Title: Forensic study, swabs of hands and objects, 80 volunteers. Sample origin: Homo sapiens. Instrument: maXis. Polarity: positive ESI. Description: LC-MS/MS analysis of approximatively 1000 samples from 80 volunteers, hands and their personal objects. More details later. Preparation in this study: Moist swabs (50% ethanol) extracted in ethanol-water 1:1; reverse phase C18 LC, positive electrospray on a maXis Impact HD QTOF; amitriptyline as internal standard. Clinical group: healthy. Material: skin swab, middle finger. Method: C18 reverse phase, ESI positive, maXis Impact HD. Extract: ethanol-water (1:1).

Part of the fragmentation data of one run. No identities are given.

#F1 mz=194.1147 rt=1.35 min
136.072 870
148.971 439
153.056 401
157.008 379
161.057 999
165.167 318
178.122 394
182.048 424
184.109 310
194.115 416

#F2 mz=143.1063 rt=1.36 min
97.990 284
98.976 215
102.972 274
107.090 289
125.093 367
125.975 260
126.002 250
126.102 387
138.988 323
143.109 999

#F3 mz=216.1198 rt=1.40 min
123.078 999
127.001 563
141.091 718
173.080 676
181.081 859
193.936 549
194.936 788
198.049 676
199.130 830
212.953 859

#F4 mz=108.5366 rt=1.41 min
97.993 500
98.511 999
99.945 448

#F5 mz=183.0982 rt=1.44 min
97.968 403
113.963 375
119.938 324
140.968 310
141.960 436
148.857 361
158.975 356
159.967 999
160.916 347
183.100 835

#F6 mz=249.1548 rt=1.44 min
114.077 396
136.072 999
162.004 355
191.018 402
192.119 563
208.946 382
211.026 510
231.029 463
232.076 355
236.072 490

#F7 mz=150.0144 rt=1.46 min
105.071 477
111.015 522
119.043 605
127.001 330
131.086 440
132.004 302
132.021 522
150.011 999

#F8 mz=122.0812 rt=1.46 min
91.029 337
97.026 539
97.987 409
100.036 324
102.035 525
104.071 376
105.957 350
110.053 428
111.046 435
122.078 999

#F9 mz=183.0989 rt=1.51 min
84.961 139
97.970 385
98.968 153
113.962 153
115.981 151
143.958 162
159.968 262
162.006 225
165.116 158
183.100 999

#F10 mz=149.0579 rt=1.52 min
99.005 221
116.122 116
117.036 398
122.013 411
124.982 227
131.006 233
142.903 270
146.045 374
149.060 999

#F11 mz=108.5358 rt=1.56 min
96.996 303
97.027 642
98.513 999

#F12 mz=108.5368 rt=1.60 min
86.005 768
87.005 845
96.011 999
97.029 692
106.855 410

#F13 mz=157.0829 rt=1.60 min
84.051 339
89.940 322
95.975 398
105.067 279
106.991 474
125.055 601
139.070 449
139.967 423
157.086 999

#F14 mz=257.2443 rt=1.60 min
87.040 635
97.108 570
163.074 635
169.035 598
197.077 495
209.035 541
210.991 523
218.005 570
234.069 999
240.090 532

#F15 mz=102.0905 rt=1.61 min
79.016 988
84.957 142
85.960 290
88.024 760
88.972 295
97.028 726
102.093 999

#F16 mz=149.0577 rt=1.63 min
84.957 774
90.980 816
100.039 225
106.039 900
108.989 802
122.018 957
131.996 774
139.042 999

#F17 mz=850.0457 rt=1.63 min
225.110 517
276.974 561
334.096 543
493.462 543
495.571 552
564.532 508
620.369 535
807.994 579
809.006 815
850.052 999

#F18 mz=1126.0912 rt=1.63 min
118.069 425
146.979 658
188.068 841
205.094 999
206.100 458
260.057 500
526.480 599
799.345 458
922.019 774
923.002 533

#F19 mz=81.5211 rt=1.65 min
79.017 999

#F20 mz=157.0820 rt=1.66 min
104.879 128
111.080 189
125.013 298
125.093 284
126.038 322
133.046 317
133.062 312
139.070 265
154.837 227
157.078 999

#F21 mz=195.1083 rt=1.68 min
134.016 578
135.042 626
136.075 999
143.994 818
155.034 710
155.062 602
160.971 806
163.018 999
171.955 566
183.018 987

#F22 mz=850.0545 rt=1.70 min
256.078 490
406.879 423
431.947 437
449.047 410
450.076 410
729.984 490
807.998 999
808.950 410
809.985 542
850.055 827

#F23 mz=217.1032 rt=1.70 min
105.030 675
137.061 594
157.086 689
171.994 554
173.083 540
174.955 621
183.099 554
195.070 851
208.131 662
212.954 999

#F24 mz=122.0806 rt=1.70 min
79.016 102
82.022 589
88.024 470
97.027 538
100.029 640
102.031 487
122.080 999

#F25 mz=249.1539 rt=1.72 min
93.085 288
105.034 216
123.043 262
129.016 229
136.074 999
173.051 203
202.053 212
228.206 224
241.747 330
245.034 207

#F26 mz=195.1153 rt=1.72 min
82.027 325
90.059 356
97.989 439
107.129 363
125.098 407
135.046 337
136.073 999
139.007 350
173.009 331
179.070 376

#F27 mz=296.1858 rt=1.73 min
111.122 380
117.090 413
183.097 999
199.069 480
219.210 373
233.142 373
235.056 666
266.148 353
276.848 420
277.125 400

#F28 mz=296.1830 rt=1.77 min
110.135 311
113.094 279
133.046 333
136.076 365
182.086 398
183.096 999
184.100 440
190.041 317
235.110 376
257.036 354

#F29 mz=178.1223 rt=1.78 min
97.063 321
115.981 274
125.098 264
133.106 212
136.062 326
142.049 342
145.045 362
148.976 368
158.965 254
178.121 999

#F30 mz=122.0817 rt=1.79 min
85.938 594
88.033 959
90.897 432
91.026 945
97.031 297
100.032 810
101.073 567
102.970 594
111.040 783
122.080 999

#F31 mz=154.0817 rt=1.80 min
114.094 760
131.972 577
136.076 999
137.022 943
137.059 506
137.164 478
138.026 760
145.019 858
148.024 900
149.015 520

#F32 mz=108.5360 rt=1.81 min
86.509 439
89.011 105
89.503 366
98.009 278
98.510 999

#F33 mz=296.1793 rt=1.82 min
103.057 468
125.060 406
166.085 421
183.098 999
183.136 546
184.099 780
200.063 460
239.244 734
257.249 554
279.138 414

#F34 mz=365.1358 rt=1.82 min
136.078 487
183.117 460
205.099 417
214.124 460
237.034 469
247.007 547
251.013 417
251.120 999
319.289 495
357.122 487

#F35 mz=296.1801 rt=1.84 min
145.026 246
181.087 224
182.038 250
183.098 999
194.978 272
255.140 231
257.254 275
261.145 250
277.119 231
280.126 253

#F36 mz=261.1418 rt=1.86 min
84.955 816
125.094 816
173.051 755
183.101 804
199.068 743
212.003 755
216.112 999
227.062 743
244.151 755
245.066 829

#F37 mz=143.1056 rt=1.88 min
84.961 203
97.103 112
98.111 155
101.057 136
107.083 242
113.964 118
115.115 142
125.094 270
138.955 118
143.105 999

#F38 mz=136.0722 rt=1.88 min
124.024 520
124.099 49
125.828 312
136.072 999

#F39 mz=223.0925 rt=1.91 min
82.029 271
99.049 326
141.962 426
147.065 247
153.046 334
167.066 287
198.010 235
211.058 275
219.996 263
223.090 999

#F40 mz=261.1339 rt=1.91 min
97.993 532
104.050 524
128.070 770
142.048 491
145.105 590
161.999 459
179.110 508
227.132 459
242.077 549
261.137 999

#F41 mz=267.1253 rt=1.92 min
85.102 405
111.109 379
131.089 405
177.062 354
219.065 329
233.188 329
243.068 392
249.040 335
249.090 335
267.128 999

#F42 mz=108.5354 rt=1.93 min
77.997 999
86.003 536
87.007 782
97.023 825
98.017 956
98.981 796
105.945 246

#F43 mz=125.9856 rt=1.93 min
84.959 440
97.066 690
110.041 999

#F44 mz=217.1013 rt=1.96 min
95.051 550
99.082 541
141.086 558
144.076 999
161.019 533
162.014 516
167.001 516
183.100 808
192.946 533
208.036 550

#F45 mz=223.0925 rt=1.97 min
123.113 257
141.105 306
143.996 234
149.017 225
159.966 185
166.098 283
185.059 220
197.049 261
207.025 329
223.095 999

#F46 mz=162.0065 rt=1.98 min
84.963 295
110.072 262
116.972 333
120.027 311
128.072 273
130.050 999
139.044 284
139.995 289
143.998 306
147.041 262

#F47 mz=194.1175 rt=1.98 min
91.995 306
117.056 330
124.088 363
155.069 258
161.073 330
171.965 287
177.091 263
183.029 291
185.057 277
194.119 999

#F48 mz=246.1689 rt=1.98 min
99.082 488
100.080 503
115.071 643
132.029 999
161.044 534
173.062 550
175.073 534
187.100 534
200.097 550
246.172 743

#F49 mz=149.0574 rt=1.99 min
97.993 671
106.031 734
113.011 796
116.026 827
132.012 687
149.059 999

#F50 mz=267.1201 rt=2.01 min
137.063 305
149.095 449
163.056 315
165.039 385
180.112 342
208.093 422
209.121 342
213.116 299
250.113 294
267.120 999

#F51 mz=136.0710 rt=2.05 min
94.949 250
95.050 285
108.034 399
109.061 327
110.973 345
114.028 404
122.035 339
124.021 440
136.073 999

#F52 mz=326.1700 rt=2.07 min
97.993 310
110.076 323
147.044 353
199.057 289
223.141 250
269.061 293
269.946 245
284.273 258
321.089 297
326.166 999

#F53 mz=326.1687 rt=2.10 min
90.061 267
99.045 276
156.071 263
190.115 314
209.021 271
280.162 456
281.168 314
285.266 271
309.144 276
326.171 999

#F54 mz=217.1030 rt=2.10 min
126.091 352
128.056 352
141.091 358
150.065 375
155.108 392
174.030 426
183.099 999
199.097 619
199.128 329
217.102 500

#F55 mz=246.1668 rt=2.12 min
86.021 449
109.059 449
132.027 999
146.911 573
187.092 798
188.072 658
193.134 465
205.025 519
212.064 480
217.063 503

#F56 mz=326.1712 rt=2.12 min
133.085 471
180.069 559
201.042 519
208.165 471
230.084 576
263.166 567
266.166 583
267.134 583
280.167 999
326.168 847

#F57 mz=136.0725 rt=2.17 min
93.072 587
113.962 519
124.050 587
136.070 999

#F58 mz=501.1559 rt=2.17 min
190.993 296
275.068 365
291.063 301
299.023 349
351.160 301
403.174 301
413.109 301
442.144 312
466.282 365
501.159 999

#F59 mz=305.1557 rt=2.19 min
135.840 218
137.063 322
156.098 233
159.095 215
195.100 244
217.033 222
223.109 218
233.070 251
261.071 236
305.155 999

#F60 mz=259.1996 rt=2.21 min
123.082 78
142.119 135
146.042 79
156.136 999
156.169 133
157.140 213
181.006 80
199.097 86
229.285 76
243.179 82

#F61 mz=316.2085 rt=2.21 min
95.085 235
102.090 224
149.126 221
181.049 275
186.115 221
213.182 304
274.073 246
284.015 250
300.103 221
316.205 999

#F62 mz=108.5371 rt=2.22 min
81.070 999
98.912 258
103.935 241
106.917 431

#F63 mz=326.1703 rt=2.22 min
133.078 297
181.054 579
216.068 306
250.069 311
261.813 325
262.154 320
267.261 325
280.162 990
308.089 405
326.169 999

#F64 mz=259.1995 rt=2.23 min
101.113 124
127.151 81
151.075 89
156.138 999
157.141 99
185.048 78
211.037 81
223.085 79
243.127 110
259.202 124

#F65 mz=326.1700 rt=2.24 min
114.136 208
133.085 188
174.999 171
217.046 177
253.166 272
274.100 185
280.162 421
283.175 404
324.081 180
326.171 999

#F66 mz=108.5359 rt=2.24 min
87.002 357
97.993 285
98.509 999
98.557 82

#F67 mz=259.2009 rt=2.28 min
116.073 98
127.080 97
156.104 95
156.137 999
157.143 195
158.114 110
167.107 123
201.129 140
236.069 94
259.200 254

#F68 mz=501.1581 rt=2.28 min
187.017 268
191.062 310
236.032 305
279.109 291
283.075 282
297.170 296
400.162 296
413.126 324
444.222 287
501.160 999

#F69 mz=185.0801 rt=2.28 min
109.063 298
113.960 333
114.090 323
139.119 293
141.148 318
153.057 561
156.078 313
162.001 313
169.087 343
185.083 999

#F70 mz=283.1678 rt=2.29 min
133.088 767
140.040 999
152.051 767
185.089 767
222.071 767
241.044 780
242.025 828
265.072 792
265.118 816
281.143 950

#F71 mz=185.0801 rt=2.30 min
93.070 461
123.078 552
123.116 503
125.098 594
125.989 726
140.075 538
141.947 594
153.052 999
173.057 468
185.078 887

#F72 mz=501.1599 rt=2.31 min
87.042 130
133.085 130
210.077 128
223.989 116
390.149 121
415.672 137
471.112 116
498.154 195
499.253 119
501.154 999

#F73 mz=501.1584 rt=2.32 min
185.084 135
229.063 115
245.085 110
270.067 133
275.105 121
283.160 122
317.084 329
331.072 110
402.090 119
501.160 999

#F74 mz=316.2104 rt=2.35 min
102.090 591
149.058 711
194.053 250
209.086 434
212.160 426
236.093 202
251.090 288
255.123 234
281.105 381
316.209 999

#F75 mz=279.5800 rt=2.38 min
153.051 642
185.079 871
193.051 564
230.051 514
253.063 507
259.067 999
261.131 585
263.099 714
268.067 671
277.082 899

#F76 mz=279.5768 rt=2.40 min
171.025 449
185.080 633
195.037 438
232.060 438
235.104 431
258.994 497
259.062 999
263.092 839
268.066 680
277.066 798

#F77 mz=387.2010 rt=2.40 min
161.130 320
181.046 340
207.135 999
208.791 315
225.156 335
264.325 375
299.071 370
317.091 455
371.220 814
385.224 360

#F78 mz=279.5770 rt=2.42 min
141.997 511
179.086 862
202.095 595
205.102 526
219.251 557
252.051 572
261.132 739
268.081 999
273.136 534
277.070 526

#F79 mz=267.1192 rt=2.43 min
109.063 213
129.100 200
135.111 223
185.186 188
187.101 184
217.093 246
249.109 268
250.117 200
259.061 213
267.119 999

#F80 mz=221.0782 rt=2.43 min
119.060 477
128.989 477
171.064 756
187.055 756
193.079 603
197.074 855
204.124 612
210.137 639
219.101 531
221.077 999

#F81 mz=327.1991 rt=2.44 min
89.045 230
89.059 334
133.084 999
158.003 251
177.106 633
229.071 234
304.145 219
311.094 248
325.141 334
327.197 536

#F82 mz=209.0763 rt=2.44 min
105.036 345
110.070 309
125.053 304
143.055 269
149.055 467
150.058 320
165.051 304
171.098 264
199.057 340
209.076 999

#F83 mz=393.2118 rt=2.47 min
136.058 131
177.062 138
203.950 140
227.066 179
244.020 136
270.065 163
313.208 142
320.088 138
391.331 145
393.210 999

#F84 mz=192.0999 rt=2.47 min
85.947 352
113.094 346
135.040 653
145.026 391
148.087 380
167.089 402
171.061 380
175.015 340
181.978 346
192.103 999

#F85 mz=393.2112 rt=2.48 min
141.093 162
153.149 162
172.132 164
197.077 154
218.075 171
300.003 162
327.907 166
353.070 159
373.125 171
393.207 999

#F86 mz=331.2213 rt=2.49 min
101.053 240
105.034 223
109.063 209
133.097 209
149.057 265
228.157 999
228.202 226
252.129 212
301.130 251
320.096 418

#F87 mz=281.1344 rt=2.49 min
114.094 440
139.077 448
150.070 535
175.031 566
176.034 464
196.059 582
263.130 448
263.869 448
265.134 763
281.138 999

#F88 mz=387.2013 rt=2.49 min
112.090 410
123.076 416
197.124 458
203.054 416
207.137 589
208.129 636
229.084 380
371.229 999
385.170 529
385.210 505

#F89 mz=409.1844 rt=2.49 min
155.104 307
172.048 401
194.063 384
209.086 340
253.027 329
278.156 533
368.192 346
380.654 318
407.665 434
409.181 999

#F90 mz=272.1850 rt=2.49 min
109.063 401
129.152 450
164.070 376
183.080 364
192.047 462
193.090 382
211.144 345
225.114 376
229.108 419
272.182 999

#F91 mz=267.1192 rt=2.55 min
83.086 323
123.118 567
149.090 323
222.091 333
223.046 318
227.036 338
249.114 373
257.087 333
261.062 492
267.116 999

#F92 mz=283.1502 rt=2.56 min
98.109 330
141.131 367
221.082 358
225.225 330
227.045 349
251.093 335
260.095 344
265.149 646
266.140 339
283.151 999

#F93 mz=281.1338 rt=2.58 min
111.115 342
131.091 407
175.110 337
179.070 386
228.122 369
238.156 380
244.123 348
265.138 337
265.263 348
281.134 999

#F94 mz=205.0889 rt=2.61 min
123.078 320
141.093 315
149.091 279
151.078 324
161.068 504
169.086 500
183.072 252
183.091 364
187.089 765
205.092 999

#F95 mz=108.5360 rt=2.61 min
79.105 155
96.012 999

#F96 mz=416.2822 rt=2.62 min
89.056 470
133.085 562
174.101 450
177.114 635
227.153 450
232.139 437
251.130 556
331.068 509
333.100 470
416.283 999

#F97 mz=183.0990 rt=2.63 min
85.067 425
86.036 520
114.966 459
132.019 554
141.957 999
141.980 540
148.077 425
159.969 452
162.005 945
162.057 473

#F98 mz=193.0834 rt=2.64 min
86.099 796
97.989 513
136.076 527
150.965 594
161.054 810
171.043 554
173.072 931
177.118 716
183.058 999
186.982 500

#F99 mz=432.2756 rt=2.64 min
133.085 264
233.073 268
235.132 256
272.962 260
338.195 332
339.674 280
401.766 264
415.256 999
416.252 424
430.245 284

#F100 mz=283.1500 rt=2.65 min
124.048 141
141.098 155
153.121 144
225.108 139
236.120 161
247.128 172
251.079 237
265.138 165
281.148 139
283.150 999

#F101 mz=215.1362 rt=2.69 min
141.053 366
149.943 401
154.122 941
170.101 378
172.135 999
173.082 366
181.083 378
197.124 709
198.152 378
215.137 546

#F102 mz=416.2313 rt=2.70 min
87.047 165
89.061 259
123.112 231
133.083 342
133.106 233
177.115 245
202.110 273
216.120 336
217.120 177
416.230 999

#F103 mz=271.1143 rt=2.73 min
107.048 778
111.080 907
113.098 526
113.964 526
185.081 519
193.062 709
201.010 656
202.989 534
251.079 618
271.113 999

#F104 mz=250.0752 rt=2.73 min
101.850 536
163.104 527
171.033 536
183.031 687
185.024 607
185.121 695
213.112 743
228.077 783
231.122 975
250.073 999

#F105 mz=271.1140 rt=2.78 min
97.061 127
129.055 137
139.110 148
149.088 129
212.098 163
232.063 129
239.077 126
240.111 144
249.056 137
271.116 999

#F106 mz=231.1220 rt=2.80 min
100.082 506
137.101 472
157.087 437
173.109 444
184.171 999
187.066 479
213.119 444
215.085 437
219.006 465
231.119 999

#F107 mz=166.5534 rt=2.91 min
79.061 461
84.963 423
102.008 546
125.980 446
138.053 507
143.996 876
145.064 669
146.002 415
149.098 476
162.005 999

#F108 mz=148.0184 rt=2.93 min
88.951 155
88.982 301
90.916 181
95.089 173
102.012 144
115.009 92
119.080 142
130.004 493
146.035 186
148.016 999

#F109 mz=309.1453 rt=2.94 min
139.048 389
151.109 334
211.112 213
238.122 234
264.021 213
266.100 216
275.164 210
275.197 210
279.035 206
309.145 999

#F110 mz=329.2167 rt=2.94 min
96.088 207
114.091 218
137.094 312
149.054 260
151.075 194
158.092 257
167.071 220
187.069 215
254.084 205
329.216 999

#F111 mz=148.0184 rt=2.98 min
95.087 292
105.030 569
105.048 262
107.051 158
120.056 297
124.995 267
130.006 361
131.002 272
144.988 178
148.017 999

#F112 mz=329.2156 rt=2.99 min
95.086 349
137.066 366
237.089 431
285.117 388
287.130 904
304.123 465
308.093 439
313.142 396
327.155 340
329.214 999

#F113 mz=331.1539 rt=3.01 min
101.058 682
143.105 804
250.116 609
283.048 601
287.124 918
293.217 812
295.117 804
301.092 764
310.089 691
331.153 999

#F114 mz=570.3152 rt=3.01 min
147.077 463
167.067 449
207.062 637
246.118 483
285.130 456
291.044 516
309.123 489
343.078 469
353.193 751
570.314 999

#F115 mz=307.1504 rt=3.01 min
89.058 307
169.016 283
169.086 370
176.129 293
215.079 317
230.099 322
243.145 380
284.105 317
286.072 279
307.148 999

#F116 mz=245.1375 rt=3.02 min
77.113 199
97.103 328
102.091 270
109.105 205
125.095 275
189.112 194
224.075 239
230.781 223
243.183 197
245.137 999

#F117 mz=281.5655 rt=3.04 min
98.109 658
99.044 982
121.038 999
165.093 785
201.096 683
213.000 666
227.126 709
239.083 973
252.088 794
270.057 675

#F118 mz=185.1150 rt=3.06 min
95.048 938
109.103 925
125.988 752
127.094 777
135.942 789
139.056 839
153.058 999
155.052 789
172.087 789
173.098 752
